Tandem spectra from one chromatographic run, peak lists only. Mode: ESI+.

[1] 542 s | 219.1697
{87.044 [33] / 106.012 [34] / 156.101 [395] / 174.112 [139] / 219.173 [999]}

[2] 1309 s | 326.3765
{98.984 [642] / 174.992 [101] / 326.377 [999]}

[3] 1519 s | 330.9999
{98.984 [999] / 100.988 [30] / 174.992 [47] / 176.988 [102]}

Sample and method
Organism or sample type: Erythrobacter vulgaris
MS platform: Q Exactive Plus
Preparation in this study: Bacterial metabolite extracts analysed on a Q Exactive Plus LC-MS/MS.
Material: bacterial metabolite extract
Setting: Wadden Sea isolate
Title: microbeMASST submission MPI Bremen
Keywords: Bacteria, Metabolite extract
